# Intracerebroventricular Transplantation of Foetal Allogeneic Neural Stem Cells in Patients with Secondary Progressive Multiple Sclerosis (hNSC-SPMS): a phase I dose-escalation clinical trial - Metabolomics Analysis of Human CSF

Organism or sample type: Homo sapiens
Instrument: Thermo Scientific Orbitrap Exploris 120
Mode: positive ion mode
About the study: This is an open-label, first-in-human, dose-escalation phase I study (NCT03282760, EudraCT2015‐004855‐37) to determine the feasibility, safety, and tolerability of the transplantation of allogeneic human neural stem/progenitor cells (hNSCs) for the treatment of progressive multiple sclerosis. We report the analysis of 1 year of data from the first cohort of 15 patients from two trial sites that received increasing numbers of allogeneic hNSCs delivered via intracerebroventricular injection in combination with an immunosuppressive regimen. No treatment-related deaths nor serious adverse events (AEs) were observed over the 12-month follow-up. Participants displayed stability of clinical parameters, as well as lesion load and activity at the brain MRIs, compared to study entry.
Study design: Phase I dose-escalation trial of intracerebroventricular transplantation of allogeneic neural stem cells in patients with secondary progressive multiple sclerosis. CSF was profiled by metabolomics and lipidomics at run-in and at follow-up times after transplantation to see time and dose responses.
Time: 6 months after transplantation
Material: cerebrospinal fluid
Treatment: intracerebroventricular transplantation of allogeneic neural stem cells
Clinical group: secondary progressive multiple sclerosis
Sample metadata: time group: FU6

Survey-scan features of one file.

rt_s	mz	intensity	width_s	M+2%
121	397.3328	1.4e5	9	-
121	787.5420	1.2e5	9	-
121	406.8396	1.0e5	6	-
121	353.2941	1.0e5	8	-
121	543.1004	8.0e4	4	-
121	522.1186	7.7e4	2	-
121	873.5433	7.6e4	3	-
121	540.1424	5.5e4	3	-
121	344.2891	4.7e5	8	-
121	221.1148	2.2e5	2	-
121	799.0385	1.5e5	14	-
121	771.0384	1.4e5	4	-
121	181.1223	1.4e5	6	-
121	279.2319	8.5e4	9	-
121	743.0698	8.2e4	7	-
121	420.2772	7.4e4	3	-
121	152.0473	6.1e4	2	-
122	180.0963	7.6e5	1	-
122	293.1959	6.5e5	1	-
122	145.0759	3.6e5	1	-
122	758.0320	2.3e5	9	-
122	444.3684	2.2e5	1	-
122	798.0311	1.4e5	7	-
122	137.1074	1.1e5	1	-
122	813.0536	8.1e4	6	-
122	389.1119	7.9e4	6	-
122	821.5890	7.2e4	4	-
122	391.2844	5.1e5	7	-
122	786.5379	2.0e5	9	-
122	778.2308	1.4e5	13	-
122	370.3092	1.3e5	6	-
122	241.1434	1.3e5	4	-
122	799.6691	1.2e5	8	-
122	384.8267	7.0e4	7	-
122	243.1955	5.7e4	4	-
122	730.5946	3.9e5	14	-
122	199.1305	3.1e5	2	-
122	460.3636	2.8e5	1	-
122	357.3017	2.3e5	6	-
122	811.5441	1.6e5	7	-
